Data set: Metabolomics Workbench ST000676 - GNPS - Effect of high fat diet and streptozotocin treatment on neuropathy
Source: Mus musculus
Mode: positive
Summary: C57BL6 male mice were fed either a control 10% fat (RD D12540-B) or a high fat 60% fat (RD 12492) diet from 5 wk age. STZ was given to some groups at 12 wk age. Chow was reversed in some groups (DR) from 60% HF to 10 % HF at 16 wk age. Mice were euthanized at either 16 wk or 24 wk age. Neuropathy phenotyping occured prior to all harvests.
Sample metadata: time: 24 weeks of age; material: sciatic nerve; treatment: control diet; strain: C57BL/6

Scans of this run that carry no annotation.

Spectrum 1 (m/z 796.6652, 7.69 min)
(250.253,2)
(264.269,17)
(586.589,2)
(598.594,13)
(600.604,2)
(616.602,43)
(634.617,7)
(655.568,5)
(778.658,100)
(796.666,59)

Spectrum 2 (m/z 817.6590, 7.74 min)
(184.072,4)
(264.268,7)
(590.586,4)
(602.586,25)
(604.601,3)
(620.597,32)
(638.609,5)
(730.576,6)
(782.650,100)
(800.660,65)

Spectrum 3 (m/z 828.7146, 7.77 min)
(264.269,6)
(265.272,5)
(629.604,7)
(630.609,22)
(646.615,4)
(647.615,9)
(648.621,29)
(666.634,5)
(768.522,5)
(810.674,100)

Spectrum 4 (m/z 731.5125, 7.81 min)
(308.301,11)
(339.288,100)
(340.292,94)
(392.292,88)
(393.296,82)
(462.297,13)
(463.301,15)
(589.556,11)
(590.558,84)
(713.567,16)

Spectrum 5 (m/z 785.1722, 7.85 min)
(264.267,36)
(265.271,3)
(282.279,3)
(586.591,13)
(587.594,4)
(604.602,46)
(605.606,16)
(622.615,7)
(766.656,100)
(767.659,44)

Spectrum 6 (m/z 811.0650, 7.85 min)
(252.268,3)
(264.268,27)
(282.279,4)
(600.608,3)
(612.608,20)
(614.624,4)
(630.618,60)
(648.629,9)
(792.670,100)
(793.674,7)

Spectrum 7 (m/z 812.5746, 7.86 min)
(264.268,10)
(265.272,9)
(613.612,3)
(614.613,11)
(630.618,5)
(631.621,12)
(632.625,33)
(650.635,6)
(793.671,5)
(794.677,100)

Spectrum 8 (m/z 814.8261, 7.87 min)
(86.097,3)
(125.000,8)
(184.072,100)
(184.962,4)
(185.075,38)
(634.616,3)
(652.622,4)
(737.604,2)
(796.679,33)
(812.091,14)

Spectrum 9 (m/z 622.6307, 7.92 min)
(252.267,4)
(264.269,41)
(282.279,6)
(340.355,1)
(574.593,3)
(586.590,9)
(604.603,100)

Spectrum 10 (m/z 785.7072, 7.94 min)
(264.268,16)
(265.272,11)
(575.596,2)
(586.590,3)
(587.596,15)
(589.611,3)
(604.602,10)
(605.606,49)
(623.617,8)
(767.658,100)

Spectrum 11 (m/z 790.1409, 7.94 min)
(86.096,2)
(124.999,4)
(184.072,100)
(185.076,17)
(186.078,5)
(605.555,5)
(771.662,3)
(787.161,2)

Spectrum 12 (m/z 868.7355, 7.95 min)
(59.063,3)
(184.072,1)
(264.268,2)
(612.606,3)
(630.618,12)
(648.628,2)
(792.671,28)
(810.681,8)
(865.961,1)
(868.734,100)

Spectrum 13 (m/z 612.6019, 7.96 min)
(239.240,1)
(264.268,4)
(265.251,1)
(313.273,55)
(339.289,58)
(341.303,1)
(577.519,100)
(595.531,10)

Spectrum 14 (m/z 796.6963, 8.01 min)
(252.269,6)
(264.269,44)
(282.277,3)
(370.367,4)
(604.605,12)
(616.602,100)
(618.616,18)
(634.611,38)
(794.127,4)

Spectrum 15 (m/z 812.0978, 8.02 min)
(262.252,16)
(263.255,10)
(613.612,13)
(630.619,7)
(631.622,42)
(632.629,7)
(649.629,6)
(650.645,9)
(793.676,100)
(794.675,9)

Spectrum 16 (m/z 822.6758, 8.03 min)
(264.268,3)
(642.618,10)
(644.639,2)
(659.595,1)
(660.626,3)
(681.581,4)
(763.595,1)
(763.646,1)
(779.548,2)
(822.675,100)

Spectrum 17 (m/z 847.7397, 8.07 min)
(184.073,16)
(650.634,6)
(661.611,10)
(662.616,100)
(667.650,8)
(668.648,15)
(685.654,9)
(789.613,20)
(789.677,83)
(830.696,15)

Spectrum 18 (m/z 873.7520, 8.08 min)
(184.073,14)
(687.632,3)
(688.632,33)
(815.699,100)

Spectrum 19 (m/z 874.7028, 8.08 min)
(184.073,9)
(689.644,67)
(816.649,100)

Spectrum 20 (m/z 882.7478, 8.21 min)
(59.064,1)
(626.623,2)
(644.633,6)
(662.645,1)
(739.649,1)
(806.696,13)
(822.653,1)
(824.690,5)
(824.727,1)
(882.751,100)

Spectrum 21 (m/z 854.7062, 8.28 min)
(184.072,4)
(264.268,5)
(290.283,3)
(644.631,5)
(656.633,27)
(674.641,36)
(692.661,4)
(836.698,100)
(850.681,2)
(854.697,96)

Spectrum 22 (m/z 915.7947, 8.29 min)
(648.628,5)
(732.602,5)
(794.689,12)
(795.692,11)
(810.686,16)
(812.709,7)
(813.701,6)
(856.596,5)
(857.673,7)
(915.797,100)

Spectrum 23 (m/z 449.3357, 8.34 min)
(59.062,67)
(428.824,4)
(449.332,100)

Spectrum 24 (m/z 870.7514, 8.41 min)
(59.063,3)
(184.073,2)
(264.268,3)
(614.622,3)
(632.634,13)
(650.642,2)
(794.687,31)
(812.695,10)
(867.972,1)
(870.745,100)

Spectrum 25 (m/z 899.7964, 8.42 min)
(88.112,3)
(184.072,4)
(264.268,3)
(614.624,3)
(632.632,13)
(794.686,35)
(812.694,22)
(839.681,3)
(841.713,30)
(899.794,100)

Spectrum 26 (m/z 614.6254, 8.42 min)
(264.268,58)
(313.272,29)
(327.279,2)
(327.292,3)
(341.304,25)
(368.392,2)
(579.389,2)
(579.532,94)
(597.551,3)
(614.621,100)

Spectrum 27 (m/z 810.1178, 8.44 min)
(264.263,28)
(392.288,24)
(419.351,100)
(421.357,21)
(421.391,21)
(542.358,25)
(630.610,29)
(669.622,55)
(751.519,30)
(792.660,56)

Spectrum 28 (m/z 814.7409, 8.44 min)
(184.073,14)
(264.268,9)
(265.272,9)
(615.625,3)
(616.632,11)
(632.633,5)
(633.638,11)
(634.645,48)
(652.659,41)
(796.694,100)

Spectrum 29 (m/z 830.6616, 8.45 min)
(184.073,15)
(650.646,10)
(668.657,19)
(688.634,1)
(689.636,6)
(795.693,1)
(812.690,1)
(813.695,1)
(828.017,1)
(830.667,100)

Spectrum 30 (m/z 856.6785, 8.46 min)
(184.073,9)
(310.310,1)
(384.382,1)
(658.652,1)
(676.661,22)
(694.672,44)
(838.709,1)
(856.687,100)

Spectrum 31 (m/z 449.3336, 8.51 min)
(59.062,53)
(162.943,1)
(301.148,1)
(368.353,4)
(428.833,3)
(449.334,100)

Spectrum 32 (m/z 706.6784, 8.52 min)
(59.063,5)
(184.072,12)
(263.237,5)
(407.315,37)
(409.331,65)
(435.346,65)
(573.485,100)
(601.520,43)
(689.569,14)
(706.681,48)

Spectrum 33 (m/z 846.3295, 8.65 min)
(124.999,4)
(184.073,100)
(185.076,21)
(186.077,5)
(661.613,10)
(842.981,2)
(843.989,4)

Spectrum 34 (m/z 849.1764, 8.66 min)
(184.071,100)
(185.074,50)
(186.076,40)
(187.080,16)
(577.520,13)
(661.601,13)
(663.621,23)
(664.634,15)
(845.676,42)
(846.684,16)

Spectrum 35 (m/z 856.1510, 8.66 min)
(184.072,24)
(658.647,22)
(676.658,30)
(683.597,7)
(714.659,6)
(807.592,10)
(808.591,10)
(838.712,93)
(844.677,100)
(845.677,91)

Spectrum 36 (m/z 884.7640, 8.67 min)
(184.074,7)
(311.258,5)
(339.288,35)
(423.381,48)
(451.411,6)
(687.627,100)
(705.643,41)
(824.584,8)
(825.563,43)
(866.735,16)

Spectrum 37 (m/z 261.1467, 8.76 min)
(98.979,100)
(99.981,13)
(158.993,34)
(159.003,11)
(159.031,45)
(160.008,23)
(160.030,11)
(172.102,47)
(261.150,86)

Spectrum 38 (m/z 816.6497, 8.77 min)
(184.073,44)
(185.076,6)
(675.629,100)
(798.696,2)
(814.094,1)

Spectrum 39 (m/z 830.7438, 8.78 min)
(184.073,100)
(185.076,10)
(650.659,7)
(667.682,3)
(668.680,12)
(689.643,76)
(812.698,8)

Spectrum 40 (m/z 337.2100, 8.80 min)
(59.062,100)
(279.099,16)
(337.210,60)

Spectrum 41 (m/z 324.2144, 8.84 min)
(86.098,3)
(149.024,56)
(152.066,2)
(159.105,3)
(173.123,1)
(205.086,17)
(279.097,4)
(279.161,55)
(307.182,16)
(324.217,100)

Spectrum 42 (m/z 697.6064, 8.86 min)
(59.062,13)
(410.339,2)
(577.509,2)
(599.501,6)
(637.304,1)
(662.642,1)
(679.658,7)
(679.685,7)
(679.705,2)
(697.612,100)

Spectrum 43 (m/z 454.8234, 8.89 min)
(163.009,4)
(317.172,5)
(319.193,100)
(321.208,16)
(407.311,10)
(407.334,3)
(413.260,13)
(413.280,4)
(437.393,2)
(454.823,60)

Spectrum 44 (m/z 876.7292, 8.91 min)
(547.472,24)
(573.483,7)
(577.518,6)
(605.475,46)
(689.647,9)
(690.640,20)
(691.647,100)
(818.661,32)
(858.697,7)
(859.717,7)

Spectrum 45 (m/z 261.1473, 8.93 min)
(98.975,100)
(99.975,7)
(139.994,24)
(140.007,8)
(141.006,70)
(160.033,43)
(244.124,21)

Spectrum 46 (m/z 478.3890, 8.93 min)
(88.112,100)
(321.212,9)
(377.117,2)
(401.259,3)
(478.391,100)

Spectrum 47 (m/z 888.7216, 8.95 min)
(571.469,2)
(573.488,6)
(575.495,2)
(599.506,8)
(689.642,30)
(703.655,6)
(830.654,33)
(853.722,29)
(871.738,2)
(888.721,100)

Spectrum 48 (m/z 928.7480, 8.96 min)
(184.073,6)
(825.571,3)
(868.611,17)
(870.695,100)
(928.749,31)

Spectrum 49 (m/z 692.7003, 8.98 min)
(59.062,7)
(184.070,1)
(301.141,4)
(302.142,3)
(413.265,9)
(414.273,13)
(577.517,53)
(674.671,3)
(675.496,4)
(692.695,100)

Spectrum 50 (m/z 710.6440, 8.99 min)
(407.314,20)
(408.316,34)
(409.323,56)
(410.331,44)
(411.345,40)
(412.348,38)
(413.351,25)
(577.509,31)
(604.545,21)
(605.539,100)

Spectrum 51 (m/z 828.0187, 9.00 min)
(184.071,61)
(549.478,8)
(549.501,12)
(571.477,51)
(573.479,17)
(647.618,19)
(664.626,12)
(792.669,8)
(809.684,100)
(810.687,16)

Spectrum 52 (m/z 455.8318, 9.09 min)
(86.095,2)
(124.993,2)
(162.951,1)
(163.021,5)
(321.210,100)
(407.319,22)
(425.314,2)
(455.833,46)

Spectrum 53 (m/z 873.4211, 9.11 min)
(125.000,7)
(184.073,100)
(185.075,22)
(608.460,3)
(609.466,3)
(870.926,14)

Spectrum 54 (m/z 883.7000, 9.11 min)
(184.073,8)
(689.648,1)
(711.625,5)
(835.615,11)
(872.711,100)
(873.714,6)
(883.700,27)

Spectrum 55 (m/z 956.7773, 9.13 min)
(184.073,6)
(872.714,5)
(873.716,35)
(896.674,1)
(896.724,1)
(898.727,100)
(956.781,35)

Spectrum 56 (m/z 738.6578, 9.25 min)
(437.361,7)
(438.366,17)
(439.368,15)
(464.379,5)
(465.387,6)
(466.398,5)
(577.511,7)
(604.539,5)
(605.538,17)
(738.653,100)

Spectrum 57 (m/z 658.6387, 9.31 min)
(360.350,12)
(640.627,100)
(658.647,91)

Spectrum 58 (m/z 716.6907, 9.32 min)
(59.063,28)
(339.284,26)
(378.280,19)
(575.485,13)
(575.506,14)
(601.523,77)
(609.251,4)
(609.271,4)
(699.485,18)
(716.700,100)

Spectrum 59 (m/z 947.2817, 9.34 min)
(184.072,6)
(763.637,6)
(859.718,6)
(872.740,6)
(887.631,8)
(887.674,4)
(894.698,15)
(895.703,6)
(895.726,7)
(947.290,100)

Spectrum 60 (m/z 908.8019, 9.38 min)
(59.062,3)
(184.072,1)
(703.649,1)
(725.641,7)
(849.631,12)
(872.718,1)
(894.692,2)
(895.703,2)
(896.695,1)
(908.807,100)

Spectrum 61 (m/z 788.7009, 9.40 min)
(184.073,100)
(489.393,48)
(491.408,76)
(493.422,43)
(517.425,57)
(547.471,50)
(573.482,42)
(601.516,48)
(603.534,28)
(771.651,35)

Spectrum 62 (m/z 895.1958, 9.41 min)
(146.980,9)
(576.507,10)
(577.513,11)
(689.641,28)
(711.625,81)
(712.627,12)
(835.619,100)
(836.622,25)
(859.768,12)
(895.188,52)

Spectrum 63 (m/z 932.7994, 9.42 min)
(184.072,5)
(845.680,2)
(873.715,11)
(874.717,100)
(894.678,2)
(932.792,71)

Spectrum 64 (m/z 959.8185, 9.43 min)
(59.062,2)
(184.073,5)
(872.708,100)
(874.708,1)
(901.733,2)
(959.829,68)

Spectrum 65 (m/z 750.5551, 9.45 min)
(437.360,9)
(451.378,20)
(453.394,10)
(477.394,23)
(479.410,9)
(549.488,10)
(575.502,12)
(577.518,36)
(617.551,9)
(750.545,100)

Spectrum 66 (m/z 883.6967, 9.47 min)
(88.112,2)
(184.073,11)
(601.514,5)
(608.505,2)
(609.503,4)
(610.497,3)
(711.624,7)
(835.610,8)
(872.712,100)
(873.711,3)

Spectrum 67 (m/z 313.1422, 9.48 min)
(91.055,86)
(109.107,5)
(121.031,7)
(149.021,100)
(205.085,29)
(212.129,9)
(239.072,9)
(295.219,5)
(296.234,11)
(313.139,36)

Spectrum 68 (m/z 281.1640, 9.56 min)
(121.029,3)
(122.031,3)
(123.032,2)
(149.022,58)
(150.025,77)
(151.027,100)
(205.084,3)
(206.088,5)
(207.090,17)
(281.163,20)

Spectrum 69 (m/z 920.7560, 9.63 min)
(491.373,3)
(493.390,3)
(575.502,6)
(601.520,3)
(603.535,22)
(775.673,3)
(861.636,3)
(885.781,10)
(903.802,4)
(920.747,100)

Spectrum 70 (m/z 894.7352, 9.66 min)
(575.497,14)
(577.520,100)
(603.535,54)
(605.545,14)
(621.544,8)
(689.645,16)
(711.625,54)
(835.621,87)
(859.777,27)
(877.783,26)

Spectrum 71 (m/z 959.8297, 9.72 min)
(59.063,2)
(184.072,8)
(872.713,74)
(900.750,7)
(901.748,95)
(959.823,100)

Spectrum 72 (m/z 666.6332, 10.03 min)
(252.268,5)
(264.268,21)
(282.278,3)
(384.375,1)
(618.620,8)
(630.617,21)
(648.628,100)
(666.640,30)

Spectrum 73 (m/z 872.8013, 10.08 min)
(184.073,95)
(573.487,78)
(574.492,21)
(575.501,100)
(576.508,22)
(577.509,25)
(598.490,16)
(599.499,41)
(601.517,81)
(855.740,71)

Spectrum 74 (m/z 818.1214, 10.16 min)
(86.097,5)
(166.060,6)
(184.073,100)
(185.076,15)
(521.463,3)
(547.474,19)
(575.501,9)
(633.593,9)
(799.830,4)
(801.659,4)

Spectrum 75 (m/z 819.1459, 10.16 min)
(184.073,41)
(521.465,16)
(523.467,12)
(547.477,100)
(549.482,23)
(551.504,14)
(573.513,11)
(575.496,29)
(633.590,21)
(761.593,16)

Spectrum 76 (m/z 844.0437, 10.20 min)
(184.072,100)
(185.074,6)
(573.488,7)
(575.523,4)
(659.595,10)
(659.613,14)
(689.654,15)
(829.753,4)
(840.930,4)
(842.126,4)

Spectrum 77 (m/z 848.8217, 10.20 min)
(548.477,34)
(549.483,54)
(550.492,66)
(551.495,67)
(573.488,26)
(574.492,77)
(575.496,100)
(576.507,84)
(577.510,92)
(831.736,34)

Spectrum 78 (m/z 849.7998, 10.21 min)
(549.481,30)
(550.489,53)
(551.495,54)
(552.499,44)
(574.492,39)
(575.495,83)
(576.503,100)
(577.511,76)
(578.513,68)
(832.737,29)

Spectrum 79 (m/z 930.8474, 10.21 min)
(74.097,1)
(88.112,1)
(102.127,16)
(184.073,2)
(648.634,1)
(872.708,13)
(912.867,1)
(930.838,100)

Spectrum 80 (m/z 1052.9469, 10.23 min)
(184.073,3)
(401.290,2)
(568.562,1)
(606.622,3)
(624.628,10)
(634.648,16)
(652.660,46)
(796.678,1)
(1034.925,5)
(1052.937,100)

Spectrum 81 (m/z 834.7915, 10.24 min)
(535.472,59)
(537.488,19)
(547.472,19)
(549.488,70)
(561.487,81)
(563.503,100)
(575.503,60)
(577.518,10)
(589.520,23)
(817.728,10)

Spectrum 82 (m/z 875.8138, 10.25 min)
(574.490,29)
(575.498,74)
(576.504,100)
(577.510,76)
(578.515,73)
(601.512,64)
(602.516,71)
(603.526,42)
(604.532,45)
(858.756,73)

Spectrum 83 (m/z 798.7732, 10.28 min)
(239.236,1)
(523.472,31)
(524.475,94)
(525.479,100)
(551.504,14)
(552.506,46)
(553.510,59)

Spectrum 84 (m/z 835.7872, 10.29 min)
(536.476,31)
(538.490,39)
(549.485,27)
(550.489,52)
(561.487,51)
(562.491,100)
(563.503,34)
(564.506,72)
(575.502,32)
(576.506,65)

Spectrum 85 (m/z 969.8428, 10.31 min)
(88.112,100)
(89.115,8)
(827.697,4)
(910.759,4)

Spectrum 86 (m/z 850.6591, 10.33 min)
(549.487,38)
(550.490,83)
(551.493,80)
(575.503,34)
(576.506,88)
(577.510,100)
(578.521,79)
(579.524,80)
(605.541,16)
(833.751,14)

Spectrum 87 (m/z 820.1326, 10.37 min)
(184.074,11)
(521.456,20)
(523.474,14)
(547.475,66)
(548.478,23)
(549.487,100)
(551.492,10)
(552.371,8)
(575.487,24)
(803.713,5)

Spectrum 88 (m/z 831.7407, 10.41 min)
(313.273,2)
(549.488,13)
(551.506,16)
(575.504,32)
(577.522,16)
(603.526,2)
(690.647,8)
(813.704,2)
(813.736,3)
(831.746,100)

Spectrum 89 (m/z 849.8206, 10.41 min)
(549.487,45)
(550.490,60)
(551.502,40)
(552.505,56)
(575.502,75)
(576.505,100)
(577.517,45)
(578.520,64)
(604.537,13)
(832.748,12)

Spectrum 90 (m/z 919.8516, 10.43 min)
(88.113,7)
(612.883,4)
(613.894,53)
(614.897,100)
(615.900,33)
(616.905,1)
(919.855,32)

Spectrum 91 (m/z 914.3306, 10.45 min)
(601.517,1)
(608.860,5)
(609.867,46)
(610.873,50)
(611.879,40)
(612.885,25)
(613.892,11)
(614.897,1)
(911.416,1)
(914.327,100)

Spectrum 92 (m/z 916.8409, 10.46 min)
(59.062,2)
(610.873,4)
(611.879,43)
(612.884,100)
(613.891,64)
(614.894,8)
(914.424,2)

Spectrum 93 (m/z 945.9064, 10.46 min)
(88.113,100)
(89.116,10)
(641.517,3)
(663.438,3)

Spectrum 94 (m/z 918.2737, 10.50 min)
(611.887,1)
(612.886,14)
(613.891,100)
(614.895,14)

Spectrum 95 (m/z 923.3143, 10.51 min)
(88.112,1)
(577.514,1)
(613.896,2)
(634.873,1)
(923.307,100)

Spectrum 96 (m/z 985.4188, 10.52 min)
(60.081,3)
(88.114,20)
(102.126,20)
(102.134,6)
(855.722,18)
(870.694,12)
(985.406,100)

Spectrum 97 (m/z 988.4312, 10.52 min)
(88.110,4)
(551.481,4)
(715.620,3)
(830.734,6)
(901.736,10)
(905.767,9)
(906.760,8)
(930.751,4)
(930.793,3)
(988.429,100)

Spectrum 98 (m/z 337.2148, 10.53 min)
(59.062,100)
(279.102,5)
(337.218,56)

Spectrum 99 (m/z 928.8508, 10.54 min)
(578.523,33)
(579.527,28)
(603.529,35)
(604.538,44)
(605.541,46)
(628.538,63)
(629.544,94)
(631.559,28)
(655.556,31)
(911.797,100)

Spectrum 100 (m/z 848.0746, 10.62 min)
(184.073,25)
(548.480,40)
(549.488,49)
(550.492,27)
(573.480,25)
(574.496,40)
(575.508,100)
(576.509,71)
(577.511,29)
(662.612,32)
